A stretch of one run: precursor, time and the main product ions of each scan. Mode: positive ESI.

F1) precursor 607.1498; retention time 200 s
| m/z | rel. int. |
|---|---|
| 138.944 | 4 |
| 170.004 | 3 |
| 186.033 | 4 |
| 208.017 | 4 |
| 226.020 | 4 |
| 238.739 | 4 |
| 279.094 | 5 |
| 280.128 | 3 |
| 301.072 | 100 |
| 302.076 | 17 |
| 303.073 | 8 |
| 307.086 | 7 |
| 309.072 | 3 |
| 317.042 | 4 |
| 329.069 | 12 |
| 330.069 | 6 |
| 342.106 | 4 |
| 353.067 | 4 |
| 353.137 | 4 |
| 365.260 | 5 |
| 371.061 | 6 |
| 373.082 | 4 |
| 375.077 | 4 |
| 399.074 | 6 |
| 401.088 | 6 |
| 415.005 | 4 |
| 505.549 | 4 |
| 507.576 | 4 |

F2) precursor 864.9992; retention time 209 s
| m/z | rel. int. |
|---|---|
| 106.049 | 4 |
| 271.037 | 7 |
| 273.030 | 4 |
| 314.996 | 4 |
| 360.968 | 5 |
| 361.985 | 5 |
| 371.970 | 4 |
| 390.109 | 4 |
| 424.977 | 4 |
| 435.007 | 4 |
| 454.960 | 4 |
| 481.974 | 8 |
| 519.713 | 4 |
| 519.931 | 4 |
| 592.974 | 7 |
| 593.975 | 9 |
| 594.975 | 100 |
| 595.978 | 35 |
| 596.974 | 23 |
| 597.969 | 8 |
| 598.964 | 8 |
| 611.982 | 12 |
| 612.836 | 4 |
| 612.982 | 31 |
| 613.983 | 8 |
| 614.983 | 13 |
| 615.975 | 4 |
| 636.001 | 4 |

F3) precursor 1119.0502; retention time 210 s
| m/z | rel. int. |
|---|---|
| 140.066 | 9 |
| 271.033 | 13 |
| 293.017 | 15 |
| 295.027 | 8 |
| 308.998 | 10 |
| 315.002 | 11 |
| 410.462 | 10 |
| 489.056 | 10 |
| 545.921 | 9 |
| 578.999 | 39 |
| 579.072 | 11 |
| 580.006 | 13 |
| 580.090 | 9 |
| 581.000 | 21 |
| 582.001 | 10 |
| 585.019 | 8 |
| 596.943 | 9 |
| 597.015 | 100 |
| 597.617 | 8 |
| 598.015 | 42 |
| 598.187 | 8 |
| 599.009 | 25 |
| 623.046 | 8 |
| 704.046 | 11 |
| 829.903 | 8 |
| 849.032 | 19 |
| 850.052 | 14 |
| 851.048 | 13 |

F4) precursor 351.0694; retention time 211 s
| m/z | rel. int. |
|---|---|
| 55.059 | 11 |
| 108.044 | 9 |
| 131.001 | 11 |
| 131.061 | 11 |
| 154.123 | 5 |
| 158.074 | 10 |
| 167.024 | 8 |
| 172.095 | 11 |
| 173.095 | 100 |
| 174.102 | 21 |
| 174.122 | 15 |
| 200.160 | 10 |
| 205.085 | 17 |
| 206.090 | 15 |
| 213.138 | 10 |
| 225.119 | 10 |
| 228.126 | 8 |
| 234.874 | 6 |
| 243.094 | 7 |
| 287.102 | 11 |
| 290.019 | 7 |
| 305.964 | 8 |
| 309.017 | 10 |
| 330.141 | 6 |
| 332.105 | 7 |
| 332.326 | 8 |
| 344.999 | 23 |
| 349.178 | 6 |

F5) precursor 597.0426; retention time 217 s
| m/z | rel. int. |
|---|---|
| 120.041 | 6 |
| 136.039 | 5 |
| 164.807 | 5 |
| 169.013 | 6 |
| 183.981 | 5 |
| 184.006 | 43 |
| 184.035 | 5 |
| 185.008 | 7 |
| 186.150 | 5 |
| 188.956 | 5 |
| 214.102 | 5 |
| 219.154 | 5 |
| 237.072 | 6 |
| 238.165 | 5 |
| 299.028 | 100 |
| 300.028 | 14 |
| 301.020 | 11 |
| 301.071 | 5 |
| 305.960 | 7 |
| 309.041 | 5 |
| 328.978 | 8 |
| 345.975 | 6 |
| 364.945 | 5 |
| 384.830 | 5 |
| 409.898 | 5 |
| 435.495 | 7 |
| 510.922 | 6 |
| 518.970 | 5 |

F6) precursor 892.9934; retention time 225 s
| m/z | rel. int. |
|---|---|
| 114.148 | 11 |
| 156.012 | 14 |
| 157.011 | 11 |
| 285.021 | 100 |
| 287.026 | 29 |
| 307.003 | 18 |
| 307.994 | 12 |
| 310.003 | 12 |
| 328.982 | 16 |
| 467.001 | 13 |
| 476.994 | 20 |
| 483.992 | 14 |
| 606.981 | 65 |
| 607.484 | 30 |
| 607.988 | 18 |
| 608.474 | 24 |
| 608.980 | 22 |
| 609.459 | 12 |
| 610.972 | 17 |
| 612.991 | 17 |
| 614.993 | 14 |
| 624.989 | 45 |
| 625.449 | 13 |
| 625.977 | 13 |
| 626.985 | 40 |
| 628.000 | 17 |
| 628.995 | 27 |
| 630.981 | 12 |

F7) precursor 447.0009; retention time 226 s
| m/z | rel. int. |
|---|---|
| 108.044 | 15 |
| 156.013 | 25 |
| 157.019 | 15 |
| 157.038 | 14 |
| 158.014 | 17 |
| 202.102 | 15 |
| 229.085 | 13 |
| 285.019 | 100 |
| 286.021 | 23 |
| 287.016 | 31 |
| 287.904 | 13 |
| 288.022 | 13 |
| 307.025 | 14 |
| 310.896 | 13 |
| 313.122 | 13 |
| 314.013 | 16 |
| 315.000 | 12 |
| 316.003 | 13 |
| 322.970 | 40 |
| 324.967 | 12 |
| 340.974 | 53 |
| 341.986 | 18 |
| 358.992 | 61 |
| 359.045 | 14 |
| 360.986 | 25 |
| 361.977 | 16 |
| 362.986 | 17 |
| 376.996 | 68 |

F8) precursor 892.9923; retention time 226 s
| m/z | rel. int. |
|---|---|
| 285.020 | 93 |
| 286.019 | 19 |
| 287.019 | 58 |
| 307.002 | 35 |
| 322.973 | 16 |
| 324.974 | 31 |
| 328.984 | 36 |
| 370.174 | 16 |
| 448.004 | 16 |
| 484.490 | 18 |
| 518.912 | 16 |
| 606.983 | 34 |
| 607.058 | 19 |
| 607.481 | 23 |
| 607.981 | 26 |
| 608.563 | 22 |
| 608.968 | 55 |
| 610.998 | 25 |
| 612.992 | 16 |
| 622.996 | 17 |
| 624.993 | 100 |
| 625.082 | 16 |
| 625.763 | 16 |
| 626.008 | 36 |
| 626.989 | 75 |
| 627.996 | 48 |
| 628.990 | 37 |
| 648.978 | 22 |

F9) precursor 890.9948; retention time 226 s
| m/z | rel. int. |
|---|---|
| 115.855 | 17 |
| 156.012 | 40 |
| 285.020 | 99 |
| 286.024 | 24 |
| 287.018 | 52 |
| 287.056 | 21 |
| 288.015 | 24 |
| 307.004 | 24 |
| 310.066 | 16 |
| 324.963 | 18 |
| 340.986 | 16 |
| 361.029 | 18 |
| 377.000 | 20 |
| 482.986 | 40 |
| 483.999 | 18 |
| 484.978 | 23 |
| 485.484 | 34 |
| 522.900 | 17 |
| 579.730 | 17 |
| 595.007 | 18 |
| 599.452 | 18 |
| 606.979 | 31 |
| 608.976 | 22 |
| 609.977 | 25 |
| 624.988 | 100 |
| 625.991 | 37 |
| 626.989 | 73 |
| 628.989 | 31 |

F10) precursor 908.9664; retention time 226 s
| m/z | rel. int. |
|---|---|
| 106.052 | 11 |
| 156.017 | 10 |
| 239.099 | 6 |
| 267.016 | 10 |
| 285.021 | 6 |
| 307.001 | 10 |
| 309.005 | 7 |
| 364.721 | 6 |
| 374.910 | 7 |
| 401.986 | 6 |
| 433.002 | 6 |
| 455.944 | 8 |
| 484.938 | 7 |
| 487.966 | 10 |
| 502.961 | 6 |
| 561.012 | 7 |
| 621.948 | 13 |
| 622.953 | 96 |
| 623.953 | 22 |
| 624.098 | 7 |
| 624.952 | 100 |
| 625.064 | 11 |
| 625.961 | 23 |
| 626.952 | 40 |
| 627.954 | 7 |
| 628.945 | 8 |
| 641.958 | 10 |
| 642.948 | 15 |

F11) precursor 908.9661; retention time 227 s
| m/z | rel. int. |
|---|---|
| 60.071 | 12 |
| 106.053 | 21 |
| 140.018 | 17 |
| 184.070 | 16 |
| 269.009 | 15 |
| 285.018 | 23 |
| 307.004 | 27 |
| 307.039 | 13 |
| 308.994 | 21 |
| 316.919 | 11 |
| 330.972 | 11 |
| 439.925 | 11 |
| 457.938 | 12 |
| 468.480 | 13 |
| 478.471 | 11 |
| 484.941 | 14 |
| 485.977 | 19 |
| 487.962 | 15 |
| 549.899 | 15 |
| 602.961 | 11 |
| 622.956 | 83 |
| 623.035 | 12 |
| 623.949 | 59 |
| 624.950 | 100 |
| 625.953 | 30 |
| 626.946 | 46 |
| 627.936 | 13 |
| 640.976 | 18 |

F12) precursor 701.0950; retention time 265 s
| m/z | rel. int. |
|---|---|
| 80.946 | 9 |
| 173.061 | 4 |
| 198.793 | 5 |
| 231.087 | 4 |
| 239.155 | 5 |
| 281.194 | 5 |
| 281.341 | 4 |
| 311.080 | 4 |
| 312.079 | 4 |
| 333.062 | 56 |
| 334.064 | 7 |
| 354.888 | 4 |
| 355.044 | 100 |
| 355.671 | 4 |
| 356.046 | 23 |
| 357.044 | 6 |
| 358.047 | 4 |
| 358.106 | 4 |
| 361.230 | 4 |
| 373.010 | 4 |
| 386.053 | 5 |
| 389.044 | 5 |
| 389.144 | 4 |
| 465.022 | 4 |
| 466.112 | 4 |
| 659.101 | 13 |
| 661.129 | 6 |
| 666.093 | 4 |

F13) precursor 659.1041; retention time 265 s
| m/z | rel. int. |
|---|---|
| 183.965 | 6 |
| 195.085 | 4 |
| 215.101 | 5 |
| 242.152 | 9 |
| 265.036 | 4 |
| 307.129 | 6 |
| 311.083 | 11 |
| 312.082 | 7 |
| 333.072 | 5 |
| 347.323 | 4 |
| 348.090 | 4 |
| 349.037 | 100 |
| 349.170 | 8 |
| 350.040 | 18 |
| 350.085 | 4 |
| 351.039 | 26 |
| 351.093 | 12 |
| 352.045 | 5 |
| 353.343 | 3 |
| 363.216 | 6 |
| 390.042 | 8 |
| 497.240 | 6 |
| 521.174 | 6 |
| 568.926 | 7 |
| 584.041 | 3 |
| 645.084 | 4 |

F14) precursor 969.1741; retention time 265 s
| m/z | rel. int. |
|---|---|
| 268.185 | 3 |
| 311.080 | 17 |
| 311.133 | 3 |
| 312.083 | 6 |
| 313.079 | 6 |
| 333.061 | 14 |
| 334.059 | 4 |
| 342.266 | 3 |
| 346.164 | 3 |
| 354.775 | 3 |
| 355.044 | 11 |
| 367.041 | 3 |
| 385.044 | 6 |
| 513.067 | 7 |
| 513.569 | 3 |
| 514.070 | 3 |
| 525.066 | 3 |
| 525.590 | 3 |
| 659.103 | 100 |
| 660.105 | 26 |
| 661.097 | 16 |
| 662.105 | 5 |
| 662.691 | 4 |
| 663.088 | 4 |
| 663.157 | 3 |
| 675.262 | 3 |
| 681.090 | 3 |
| 683.087 | 5 |

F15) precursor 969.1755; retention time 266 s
| m/z | rel. int. |
|---|---|
| 156.073 | 4 |
| 311.081 | 48 |
| 312.083 | 10 |
| 313.079 | 4 |
| 333.064 | 12 |
| 355.043 | 8 |
| 367.041 | 4 |
| 371.020 | 4 |
| 467.288 | 4 |
| 504.068 | 6 |
| 513.071 | 17 |
| 513.591 | 5 |
| 514.586 | 4 |
| 515.079 | 11 |
| 515.115 | 5 |
| 516.573 | 5 |
| 591.376 | 4 |
| 620.701 | 4 |
| 650.994 | 6 |
| 659.102 | 100 |
| 660.107 | 44 |
| 661.105 | 21 |
| 662.102 | 6 |
| 663.086 | 4 |
| 665.227 | 5 |
| 677.120 | 6 |
| 681.086 | 7 |
| 682.079 | 6 |

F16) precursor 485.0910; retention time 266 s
| m/z | rel. int. |
|---|---|
| 92.049 | 7 |
| 108.044 | 11 |
| 119.050 | 7 |
| 149.868 | 6 |
| 150.097 | 7 |
| 156.010 | 27 |
| 156.079 | 17 |
| 157.016 | 12 |
| 176.113 | 6 |
| 218.023 | 9 |
| 245.102 | 10 |
| 254.747 | 5 |
| 286.038 | 5 |
| 303.334 | 6 |
| 311.081 | 100 |
| 312.078 | 10 |
| 313.078 | 17 |
| 319.188 | 6 |
| 330.054 | 20 |
| 339.060 | 12 |
| 367.039 | 23 |
| 367.254 | 6 |
| 368.037 | 14 |
| 376.057 | 6 |
| 385.052 | 37 |
| 386.064 | 12 |
| 387.068 | 7 |
| 403.055 | 7 |

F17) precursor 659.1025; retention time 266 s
| m/z | rel. int. |
|---|---|
| 110.069 | 10 |
| 213.103 | 9 |
| 259.131 | 8 |
| 275.949 | 8 |
| 311.055 | 10 |
| 311.084 | 16 |
| 312.083 | 9 |
| 313.073 | 8 |
| 333.062 | 7 |
| 338.152 | 7 |
| 347.219 | 7 |
| 349.036 | 100 |
| 349.082 | 10 |
| 350.037 | 19 |
| 351.046 | 12 |
| 351.209 | 8 |
| 351.257 | 7 |
| 353.093 | 7 |
| 353.190 | 12 |
| 370.063 | 10 |
| 385.051 | 18 |
| 395.226 | 10 |
| 401.279 | 10 |
| 424.986 | 7 |
| 502.952 | 12 |
| 576.781 | 7 |
| 579.500 | 13 |
| 659.101 | 18 |

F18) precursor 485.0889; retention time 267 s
| m/z | rel. int. |
|---|---|
| 92.047 | 12 |
| 137.129 | 8 |
| 141.859 | 8 |
| 156.013 | 8 |
| 156.076 | 30 |
| 234.148 | 7 |
| 245.102 | 23 |
| 247.042 | 7 |
| 291.937 | 9 |
| 311.081 | 100 |
| 312.086 | 13 |
| 312.131 | 10 |
| 313.081 | 9 |
| 315.900 | 7 |
| 330.107 | 8 |
| 336.013 | 7 |
| 339.066 | 14 |
| 349.021 | 10 |
| 367.038 | 19 |
| 367.112 | 10 |
| 369.073 | 12 |
| 371.029 | 11 |
| 385.049 | 58 |
| 386.051 | 21 |
| 387.083 | 8 |
| 403.164 | 7 |
| 443.019 | 7 |
| 463.017 | 8 |

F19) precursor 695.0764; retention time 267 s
| m/z | rel. int. |
|---|---|
| 137.061 | 11 |
| 216.256 | 8 |
| 263.962 | 12 |
| 289.108 | 9 |
| 311.084 | 19 |
| 333.060 | 29 |
| 341.178 | 9 |
| 349.023 | 29 |
| 349.073 | 9 |
| 367.035 | 23 |
| 368.035 | 8 |
| 369.015 | 9 |
| 384.763 | 9 |
| 385.047 | 100 |
| 386.058 | 12 |
| 387.038 | 15 |
| 388.042 | 9 |
| 403.026 | 19 |
| 423.224 | 9 |
| 513.070 | 13 |
| 526.564 | 13 |
| 584.053 | 13 |
| 613.150 | 8 |
| 643.014 | 9 |
| 659.099 | 88 |
| 660.111 | 33 |
| 661.138 | 8 |
| 681.074 | 11 |

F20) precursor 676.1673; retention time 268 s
| m/z | rel. int. |
|---|---|
| 156.021 | 11 |
| 157.103 | 12 |
| 237.157 | 11 |
| 309.817 | 8 |
| 319.045 | 14 |
| 333.062 | 100 |
| 333.119 | 8 |
| 334.063 | 21 |
| 345.078 | 9 |
| 364.082 | 13 |
| 366.093 | 49 |
| 367.109 | 18 |
| 385.053 | 10 |
| 391.075 | 9 |
| 396.970 | 12 |
| 408.025 | 8 |
| 491.013 | 9 |
| 503.518 | 9 |
| 524.464 | 8 |
| 538.150 | 10 |
| 538.990 | 9 |
| 539.992 | 9 |
| 545.934 | 9 |
| 561.035 | 11 |
| 569.049 | 9 |
| 573.034 | 14 |
| 586.946 | 10 |
| 601.960 | 9 |

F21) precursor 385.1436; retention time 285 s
| m/z | rel. int. |
|---|---|
| 122.074 | 18 |
| 124.088 | 9 |
| 130.999 | 9 |
| 136.933 | 8 |
| 173.964 | 9 |
| 186.035 | 17 |
| 186.098 | 11 |
| 188.028 | 8 |
| 188.994 | 10 |
| 196.047 | 9 |
| 197.092 | 7 |
| 198.102 | 100 |
| 199.105 | 29 |
| 200.115 | 18 |
| 204.041 | 10 |
| 205.032 | 8 |
| 214.097 | 63 |
| 214.136 | 11 |
| 215.100 | 16 |
| 242.941 | 7 |
| 255.016 | 9 |
| 259.044 | 9 |
| 259.970 | 9 |
| 265.003 | 8 |
| 277.141 | 7 |
| 302.959 | 8 |
| 303.174 | 7 |
| 319.169 | 7 |

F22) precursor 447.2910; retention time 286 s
| m/z | rel. int. |
|---|---|
| 121.100 | 13 |
| 176.966 | 12 |
| 177.021 | 8 |
| 193.837 | 11 |
| 200.002 | 10 |
| 202.006 | 10 |
| 210.957 | 9 |
| 215.167 | 10 |
| 221.991 | 11 |
| 244.894 | 7 |
| 246.983 | 9 |
| 290.964 | 7 |
| 317.201 | 9 |
| 318.938 | 9 |
| 320.944 | 11 |
| 328.714 | 10 |
| 328.898 | 11 |
| 329.991 | 8 |
| 331.217 | 12 |
| 337.209 | 12 |
| 343.185 | 9 |
| 343.978 | 10 |
| 359.165 | 11 |
| 408.205 | 11 |
| 411.078 | 10 |
| 430.383 | 12 |
| 433.316 | 7 |
| 447.293 | 100 |

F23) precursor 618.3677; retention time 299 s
| m/z | rel. int. |
|---|---|
| 48.054 | 8 |
| 105.067 | 7 |
| 139.974 | 7 |
| 179.088 | 7 |
| 198.051 | 7 |
| 200.889 | 8 |
| 233.132 | 18 |
| 278.190 | 100 |
| 278.250 | 7 |
| 279.128 | 8 |
| 279.194 | 18 |
| 280.208 | 6 |
| 308.867 | 7 |
| 321.015 | 8 |
| 342.115 | 10 |
| 404.863 | 8 |
| 424.490 | 9 |
| 434.016 | 7 |
| 446.772 | 7 |
| 479.289 | 8 |
| 488.243 | 6 |
| 500.178 | 7 |
| 506.963 | 9 |
| 509.226 | 8 |
| 509.939 | 7 |
| 513.983 | 7 |
| 570.230 | 8 |
| 598.133 | 7 |

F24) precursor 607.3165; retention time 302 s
| m/z | rel. int. |
|---|---|
| 115.065 | 13 |
| 118.007 | 14 |
| 176.063 | 14 |
| 187.098 | 9 |
| 209.123 | 10 |
| 233.144 | 13 |
| 233.878 | 14 |
| 234.127 | 11 |
| 278.190 | 100 |
| 279.038 | 15 |
| 279.197 | 27 |
| 280.245 | 10 |
| 289.917 | 10 |
| 303.150 | 10 |
| 310.129 | 15 |
| 330.162 | 10 |
| 335.973 | 11 |
| 370.813 | 11 |
| 398.084 | 17 |
| 399.116 | 10 |
| 402.969 | 10 |
| 406.893 | 11 |
| 408.270 | 11 |
| 458.082 | 13 |
| 467.816 | 12 |
| 485.129 | 12 |
| 548.893 | 9 |
| 589.101 | 11 |

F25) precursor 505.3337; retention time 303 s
| m/z | rel. int. |
|---|---|
| 107.977 | 12 |
| 191.927 | 11 |
| 192.978 | 11 |
| 232.097 | 10 |
| 246.973 | 9 |
| 249.900 | 11 |
| 283.964 | 9 |
| 285.013 | 8 |
| 295.190 | 10 |
| 299.000 | 11 |
| 307.920 | 10 |
| 319.973 | 8 |
| 321.208 | 12 |
| 324.884 | 12 |
| 335.897 | 13 |
| 339.217 | 9 |
| 340.954 | 11 |
| 357.003 | 11 |
| 360.221 | 12 |
| 363.147 | 11 |
| 370.828 | 9 |
| 382.898 | 11 |
| 398.870 | 11 |
| 408.201 | 10 |
| 442.263 | 9 |
| 461.138 | 9 |
| 503.304 | 9 |
| 505.337 | 100 |

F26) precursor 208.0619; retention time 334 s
| m/z | rel. int. |
|---|---|
| 93.882 | 26 |
| 107.053 | 30 |
| 130.993 | 36 |
| 131.009 | 38 |
| 132.962 | 25 |
| 150.070 | 44 |
| 156.080 | 31 |
| 156.971 | 31 |
| 168.946 | 31 |
| 176.940 | 49 |
| 182.091 | 41 |
| 184.113 | 100 |
| 194.093 | 29 |

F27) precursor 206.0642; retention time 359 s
| m/z | rel. int. |
|---|---|
| 80.049 | 22 |
| 81.973 | 28 |
| 84.998 | 23 |
| 105.068 | 21 |
| 120.914 | 20 |
| 130.078 | 20 |
| 166.113 | 18 |
| 170.098 | 11 |
| 181.878 | 14 |
| 184.111 | 100 |
| 194.156 | 14 |
| 195.107 | 18 |

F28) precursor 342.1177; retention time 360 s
| m/z | rel. int. |
|---|---|
| 65.021 | 5 |
| 184.116 | 7 |
| 212.107 | 7 |
| 241.106 | 4 |
| 242.158 | 4 |
| 268.096 | 100 |
| 269.100 | 18 |
| 270.112 | 5 |
| 286.107 | 6 |
| 298.073 | 10 |
| 299.079 | 4 |
| 301.098 | 6 |
| 302.054 | 5 |
| 305.085 | 11 |
| 306.089 | 4 |
| 314.087 | 23 |
| 315.083 | 4 |
| 316.084 | 13 |
| 317.091 | 4 |
| 319.094 | 13 |
| 328.100 | 23 |
| 332.059 | 5 |
| 333.109 | 12 |
| 333.685 | 4 |
| 334.062 | 4 |
| 334.094 | 17 |
| 335.125 | 4 |
| 342.116 | 22 |

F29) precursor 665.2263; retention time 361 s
| m/z | rel. int. |
|---|---|
| 226.053 | 1 |
| 249.900 | 1 |
| 323.718 | 2 |
| 336.119 | 4 |
| 336.185 | 1 |
| 337.119 | 2 |
| 344.148 | 1 |
| 344.727 | 1 |
| 344.853 | 1 |
| 351.992 | 1 |
| 352.096 | 100 |
| 352.263 | 1 |
| 352.432 | 1 |
| 353.099 | 30 |
| 354.016 | 1 |
| 354.096 | 10 |
| 354.144 | 3 |
| 355.092 | 2 |
| 355.334 | 1 |
| 632.319 | 1 |

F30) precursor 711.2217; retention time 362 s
| m/z | rel. int. |
|---|---|
| 210.964 | 3 |
| 268.094 | 10 |
| 297.093 | 3 |
| 298.077 | 3 |
| 314.139 | 4 |
| 321.828 | 3 |
| 336.121 | 41 |
| 336.200 | 3 |
| 337.123 | 14 |
| 338.133 | 3 |
| 368.047 | 3 |
| 370.058 | 3 |
| 378.084 | 3 |
| 388.061 | 4 |
| 395.088 | 3 |
| 398.091 | 84 |
| 399.092 | 24 |
| 399.316 | 3 |
| 402.037 | 6 |
| 403.720 | 4 |
| 404.031 | 4 |
| 416.101 | 100 |
| 417.104 | 32 |
| 418.110 | 6 |
| 420.096 | 5 |
| 489.679 | 4 |
| 490.188 | 4 |
| 711.223 | 5 |

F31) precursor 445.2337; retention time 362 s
| m/z | rel. int. |
|---|---|
| 149.022 | 8 |
| 170.077 | 10 |
| 200.132 | 7 |
| 268.096 | 100 |
| 269.100 | 15 |
| 270.106 | 6 |
| 286.108 | 8 |
| 296.795 | 8 |
| 300.078 | 6 |
| 314.094 | 8 |
| 314.130 | 16 |
| 316.084 | 8 |
| 328.097 | 9 |
| 333.112 | 10 |
| 336.115 | 6 |
| 342.123 | 8 |
| 370.060 | 7 |
| 378.010 | 7 |
| 388.113 | 8 |
| 398.096 | 6 |
| 398.152 | 8 |
| 405.020 | 8 |
| 406.036 | 9 |
| 406.073 | 10 |
| 416.094 | 7 |
| 416.144 | 7 |
| 417.094 | 12 |
| 427.124 | 6 |

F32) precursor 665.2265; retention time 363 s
| m/z | rel. int. |
|---|---|
| 123.096 | 3 |
| 133.056 | 3 |
| 216.155 | 2 |
| 269.095 | 2 |
| 315.738 | 2 |
| 321.183 | 2 |
| 323.353 | 2 |
| 334.725 | 2 |
| 336.121 | 7 |
| 336.987 | 2 |
| 337.131 | 3 |
| 337.272 | 2 |
| 346.753 | 2 |
| 351.257 | 2 |
| 352.095 | 100 |
| 352.801 | 2 |
| 353.098 | 31 |
| 354.095 | 13 |
| 355.101 | 3 |
| 356.097 | 4 |
| 357.086 | 3 |
| 366.093 | 3 |
| 372.150 | 3 |
| 389.109 | 3 |
| 390.100 | 6 |
| 406.077 | 3 |
| 489.672 | 2 |
| 607.333 | 2 |

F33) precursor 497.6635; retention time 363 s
| m/z | rel. int. |
|---|---|
| 184.073 | 6 |
| 262.235 | 8 |
| 268.096 | 36 |
| 269.105 | 6 |
| 314.087 | 7 |
| 327.089 | 14 |
| 328.086 | 8 |
| 329.101 | 6 |
| 333.138 | 7 |
| 333.192 | 8 |
| 337.126 | 6 |
| 340.104 | 6 |
| 340.940 | 6 |
| 341.098 | 100 |
| 342.095 | 43 |
| 343.097 | 16 |
| 346.102 | 7 |
| 348.102 | 9 |
| 359.030 | 6 |
| 360.035 | 7 |
| 362.678 | 6 |
| 370.073 | 18 |
| 386.068 | 11 |
| 387.108 | 6 |
| 402.080 | 6 |
| 403.217 | 9 |
| 414.102 | 14 |
| 462.270 | 6 |

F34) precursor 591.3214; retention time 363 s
| m/z | rel. int. |
|---|---|
| 84.083 | 6 |
| 91.055 | 5 |
| 92.062 | 5 |
| 105.069 | 7 |
| 117.067 | 9 |
| 129.069 | 5 |
| 129.107 | 5 |
| 205.113 | 8 |
| 213.175 | 7 |
| 230.018 | 5 |
| 233.132 | 14 |
| 234.136 | 6 |
| 268.178 | 8 |
| 278.192 | 100 |
| 279.195 | 25 |
| 294.123 | 5 |
| 309.171 | 5 |
| 314.133 | 5 |
| 336.124 | 5 |
| 337.188 | 5 |
| 345.259 | 5 |
| 365.109 | 7 |
| 365.200 | 6 |
| 388.113 | 6 |
| 389.164 | 5 |
| 424.086 | 6 |
| 463.053 | 6 |
| 530.001 | 5 |

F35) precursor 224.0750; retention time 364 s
| m/z | rel. int. |
|---|---|
| 79.051 | 22 |
| 84.960 | 24 |
| 84.998 | 22 |
| 96.940 | 27 |
| 97.967 | 30 |
| 97.988 | 31 |
| 99.978 | 21 |
| 100.992 | 23 |
| 102.873 | 19 |
| 112.997 | 25 |
| 113.964 | 22 |
| 131.005 | 23 |
| 131.973 | 19 |
| 140.031 | 26 |
| 140.963 | 19 |
| 144.954 | 19 |
| 149.024 | 21 |
| 156.083 | 22 |
| 160.966 | 22 |
| 161.135 | 26 |
| 167.024 | 20 |
| 181.163 | 33 |
| 182.082 | 18 |
| 184.112 | 57 |
| 185.121 | 24 |
| 200.025 | 20 |
| 201.052 | 32 |
| 212.104 | 100 |

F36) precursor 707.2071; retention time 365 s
| m/z | rel. int. |
|---|---|
| 115.091 | 12 |
| 147.954 | 9 |
| 226.116 | 12 |
| 233.975 | 11 |
| 252.234 | 10 |
| 268.097 | 13 |
| 277.208 | 9 |
| 317.003 | 12 |
| 334.081 | 9 |
| 336.118 | 52 |
| 337.126 | 25 |
| 348.086 | 11 |
| 398.087 | 73 |
| 412.244 | 10 |
| 416.022 | 9 |
| 416.100 | 100 |
| 430.775 | 11 |
| 444.137 | 11 |
| 464.983 | 9 |
| 469.017 | 9 |
| 489.508 | 14 |
| 519.758 | 14 |
| 549.046 | 9 |
| 555.062 | 12 |
| 558.105 | 11 |
| 562.024 | 10 |
| 577.363 | 9 |
| 612.123 | 13 |

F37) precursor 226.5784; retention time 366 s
| m/z | rel. int. |
|---|---|
| 82.077 | 27 |
| 97.994 | 31 |
| 101.981 | 26 |
| 106.982 | 27 |
| 112.991 | 22 |
| 113.965 | 18 |
| 114.969 | 32 |
| 131.003 | 41 |
| 131.973 | 31 |
| 139.033 | 17 |
| 139.052 | 34 |
| 149.010 | 44 |
| 161.974 | 26 |
| 167.058 | 28 |
| 169.086 | 17 |
| 184.111 | 100 |
| 185.966 | 30 |
| 189.159 | 22 |
| 190.046 | 28 |
| 192.973 | 33 |
| 195.980 | 21 |
| 197.087 | 32 |
| 204.063 | 26 |
| 205.078 | 22 |
| 212.108 | 29 |
| 213.106 | 27 |
| 213.152 | 31 |
| 217.932 | 27 |

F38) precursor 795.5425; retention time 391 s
| m/z | rel. int. |
|---|---|
| 84.925 | 13 |
| 184.078 | 14 |
| 209.931 | 11 |
| 246.999 | 11 |
| 282.816 | 12 |
| 418.259 | 10 |
| 433.139 | 9 |
| 462.198 | 15 |
| 464.980 | 13 |
| 467.056 | 9 |
| 482.301 | 9 |
| 498.052 | 9 |
| 534.845 | 13 |
| 579.161 | 12 |
| 605.106 | 16 |
| 653.548 | 10 |
| 658.293 | 12 |
| 666.012 | 9 |
| 677.030 | 10 |
| 699.185 | 10 |
| 703.196 | 12 |
| 715.580 | 11 |
| 716.144 | 12 |
| 720.939 | 10 |
| 722.921 | 9 |
| 734.118 | 10 |
| 758.112 | 10 |
| 795.546 | 100 |

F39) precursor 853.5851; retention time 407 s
| m/z | rel. int. |
|---|---|
| 86.098 | 15 |
| 135.003 | 10 |
| 175.127 | 10 |
| 187.152 | 10 |
| 208.089 | 15 |
| 233.170 | 15 |
| 244.141 | 13 |
| 321.660 | 13 |
| 337.096 | 10 |
| 371.168 | 10 |
| 372.165 | 11 |
| 437.214 | 14 |
| 461.176 | 10 |
| 469.817 | 11 |
| 515.010 | 12 |
| 519.209 | 9 |
| 531.025 | 11 |
| 549.152 | 11 |
| 577.166 | 10 |
| 609.022 | 10 |
| 631.832 | 10 |
| 640.194 | 9 |
| 719.007 | 10 |
| 720.975 | 9 |
| 739.988 | 10 |
| 761.271 | 11 |
| 814.329 | 13 |
| 853.584 | 100 |

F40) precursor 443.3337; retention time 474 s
| m/z | rel. int. |
|---|---|
| 124.082 | 10 |
| 135.005 | 8 |
| 142.944 | 7 |
| 150.134 | 10 |
| 154.943 | 8 |
| 159.974 | 10 |
| 189.124 | 6 |
| 195.925 | 12 |
| 242.180 | 7 |
| 276.828 | 6 |
| 288.957 | 7 |
| 295.991 | 9 |
| 301.167 | 5 |
| 309.196 | 6 |
| 329.195 | 5 |
| 338.215 | 8 |
| 372.442 | 10 |
| 379.321 | 8 |
| 394.101 | 5 |
| 399.311 | 5 |
| 405.820 | 8 |
| 443.333 | 100 |

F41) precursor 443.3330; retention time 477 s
| m/z | rel. int. |
|---|---|
| 121.097 | 12 |
| 162.949 | 6 |
| 164.924 | 7 |
| 165.131 | 6 |
| 172.883 | 12 |
| 192.001 | 14 |
| 197.014 | 9 |
| 208.794 | 7 |
| 222.895 | 8 |
| 243.139 | 11 |
| 268.024 | 11 |
| 306.753 | 7 |
| 321.289 | 8 |
| 337.202 | 8 |
| 342.203 | 8 |
| 343.112 | 10 |
| 344.328 | 13 |
| 346.171 | 10 |
| 351.014 | 10 |
| 357.149 | 8 |
| 419.259 | 6 |
| 443.334 | 100 |

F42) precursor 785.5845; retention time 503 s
| m/z | rel. int. |
|---|---|
| 87.041 | 9 |
| 184.074 | 100 |
| 210.075 | 9 |
| 249.906 | 7 |
| 254.829 | 8 |
| 307.976 | 11 |
| 342.196 | 10 |
| 382.891 | 8 |
| 395.348 | 7 |
| 396.369 | 8 |
| 430.928 | 9 |
| 445.823 | 9 |
| 477.250 | 7 |
| 542.497 | 8 |
| 543.488 | 8 |
| 547.027 | 8 |
| 567.400 | 10 |
| 603.532 | 8 |
| 611.209 | 7 |
| 621.037 | 8 |
| 628.909 | 9 |
| 666.500 | 11 |
| 667.577 | 8 |
| 710.940 | 7 |
| 725.472 | 9 |
| 725.692 | 9 |
| 726.554 | 7 |
| 729.010 | 7 |

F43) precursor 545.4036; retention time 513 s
| m/z | rel. int. |
|---|---|
| 140.068 | 14 |
| 222.048 | 5 |
| 272.135 | 10 |
| 276.269 | 16 |
| 292.081 | 11 |
| 309.115 | 14 |
| 315.198 | 9 |
| 319.149 | 8 |
| 321.247 | 13 |
| 343.120 | 10 |
| 343.212 | 11 |
| 371.181 | 8 |
| 413.892 | 5 |
| 414.726 | 9 |
| 414.973 | 11 |
| 437.198 | 8 |
| 480.312 | 8 |
| 485.134 | 12 |
| 501.242 | 9 |
| 508.226 | 9 |
| 525.407 | 5 |
| 526.314 | 8 |
| 526.406 | 8 |
| 543.147 | 7 |
| 545.399 | 100 |

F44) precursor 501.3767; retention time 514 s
| m/z | rel. int. |
|---|---|
| 142.944 | 9 |
| 156.949 | 9 |
| 158.960 | 7 |
| 181.054 | 6 |
| 187.046 | 9 |
| 196.972 | 9 |
| 199.143 | 6 |
| 230.082 | 10 |
| 258.815 | 6 |
| 265.276 | 7 |
| 267.008 | 7 |
| 291.202 | 6 |
| 327.757 | 8 |
| 334.983 | 5 |
| 361.275 | 5 |
| 369.268 | 5 |
| 371.158 | 6 |
| 371.261 | 8 |
| 389.293 | 6 |
| 399.148 | 3 |
| 458.281 | 8 |
| 499.255 | 4 |
| 499.317 | 4 |
| 501.376 | 100 |

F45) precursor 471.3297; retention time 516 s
| m/z | rel. int. |
|---|---|
| 137.134 | 11 |
| 184.894 | 5 |
| 194.980 | 12 |
| 284.109 | 7 |
| 298.187 | 10 |
| 301.181 | 5 |
| 322.282 | 10 |
| 324.226 | 7 |
| 344.222 | 5 |
| 373.333 | 5 |
| 395.788 | 13 |
| 413.202 | 8 |
| 415.050 | 7 |
| 415.228 | 5 |
| 454.216 | 6 |
| 466.052 | 5 |
| 469.322 | 7 |
| 471.326 | 100 |

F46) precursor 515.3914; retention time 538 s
| m/z | rel. int. |
|---|---|
| 88.109 | 6 |
| 178.004 | 11 |
| 184.888 | 7 |
| 185.909 | 8 |
| 197.073 | 7 |
| 234.858 | 7 |
| 242.842 | 6 |
| 245.841 | 11 |
| 246.870 | 13 |
| 258.031 | 7 |
| 258.268 | 6 |
| 260.923 | 6 |
| 266.949 | 9 |
| 284.266 | 7 |
| 304.259 | 5 |
| 326.183 | 9 |
| 338.964 | 7 |
| 363.174 | 8 |
| 370.985 | 11 |
| 375.255 | 8 |
| 377.326 | 11 |
| 399.255 | 7 |
| 410.772 | 12 |
| 456.255 | 9 |
| 464.367 | 8 |
| 512.538 | 14 |
| 513.356 | 7 |
| 515.392 | 100 |

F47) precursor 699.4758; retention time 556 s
| m/z | rel. int. |
|---|---|
| 117.091 | 13 |
| 133.088 | 11 |
| 146.916 | 10 |
| 168.175 | 11 |
| 184.073 | 100 |
| 184.100 | 10 |
| 186.123 | 12 |
| 186.158 | 9 |
| 196.019 | 11 |
| 215.142 | 12 |
| 232.843 | 16 |
| 235.831 | 10 |
| 268.817 | 9 |
| 273.192 | 13 |
| 315.226 | 10 |
| 320.859 | 9 |
| 381.285 | 9 |
| 524.155 | 11 |
| 533.228 | 10 |
| 554.838 | 10 |
| 603.518 | 9 |
| 622.049 | 10 |
| 641.746 | 9 |
| 658.992 | 9 |
| 659.946 | 10 |
| 672.450 | 12 |
| 696.325 | 10 |
| 699.472 | 18 |

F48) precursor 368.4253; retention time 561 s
| m/z | rel. int. |
|---|---|
| 80.975 | 10 |
| 95.086 | 11 |
| 107.084 | 11 |
| 140.905 | 10 |
| 151.151 | 7 |
| 160.017 | 12 |
| 184.073 | 12 |
| 184.173 | 18 |
| 184.191 | 9 |
| 193.047 | 13 |
| 197.056 | 9 |
| 244.021 | 9 |
| 252.961 | 10 |
| 321.272 | 6 |
| 324.324 | 29 |
| 325.333 | 22 |
| 327.081 | 10 |
| 333.167 | 12 |
| 340.423 | 12 |
| 341.146 | 5 |
| 349.328 | 5 |
| 351.041 | 6 |
| 356.162 | 11 |
| 363.944 | 10 |
| 365.003 | 10 |
| 368.424 | 100 |

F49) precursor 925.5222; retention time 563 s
| m/z | rel. int. |
|---|---|
| 184.073 | 13 |
| 244.979 | 11 |
| 251.934 | 9 |
| 290.999 | 13 |
| 321.907 | 9 |
| 337.274 | 100 |
| 352.134 | 12 |
| 381.298 | 9 |
| 390.754 | 9 |
| 432.168 | 10 |
| 452.950 | 11 |
| 462.891 | 11 |
| 473.275 | 18 |
| 489.355 | 10 |
| 575.508 | 10 |
| 596.152 | 10 |
| 598.907 | 9 |
| 617.185 | 13 |
| 654.159 | 11 |
| 766.070 | 11 |
| 781.545 | 10 |
| 782.547 | 10 |
| 841.505 | 9 |
| 917.254 | 12 |
| 921.654 | 12 |
| 921.792 | 10 |
| 922.023 | 67 |
| 923.014 | 21 |

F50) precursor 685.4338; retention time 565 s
| m/z | rel. int. |
|---|---|
| 101.098 | 11 |
| 115.078 | 11 |
| 140.962 | 7 |
| 184.077 | 17 |
| 193.094 | 14 |
| 204.083 | 9 |
| 206.212 | 12 |
| 237.066 | 8 |
| 314.866 | 12 |
| 345.167 | 9 |
| 354.858 | 9 |
| 376.986 | 8 |
| 390.258 | 8 |
| 398.342 | 11 |
| 408.282 | 8 |
| 440.192 | 10 |
| 445.282 | 9 |
| 483.366 | 10 |
| 503.317 | 9 |
| 504.670 | 9 |
| 506.351 | 12 |
| 532.663 | 9 |
| 551.350 | 8 |
| 553.326 | 8 |
| 559.337 | 8 |
| 564.383 | 8 |
| 683.428 | 9 |
| 685.428 | 100 |

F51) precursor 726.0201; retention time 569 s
| m/z | rel. int. |
|---|---|
| 87.049 | 13 |
| 118.098 | 11 |
| 137.131 | 13 |
| 139.084 | 11 |
| 177.151 | 11 |
| 184.073 | 17 |
| 186.121 | 34 |
| 192.159 | 11 |
| 233.173 | 15 |
| 244.170 | 12 |
| 255.153 | 14 |
| 280.980 | 10 |
| 286.821 | 10 |
| 302.206 | 10 |
| 386.767 | 12 |
| 389.276 | 10 |
| 393.323 | 10 |
| 423.213 | 11 |
| 441.234 | 14 |
| 583.496 | 12 |
| 593.329 | 11 |
| 649.569 | 10 |
| 668.496 | 11 |
| 679.472 | 11 |
| 682.959 | 12 |
| 685.432 | 100 |
| 686.436 | 40 |
| 689.577 | 11 |

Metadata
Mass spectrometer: maXis
Run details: method: extraction ethanol-water (9:1); C18 positive ESI; run type: pooled QC
Data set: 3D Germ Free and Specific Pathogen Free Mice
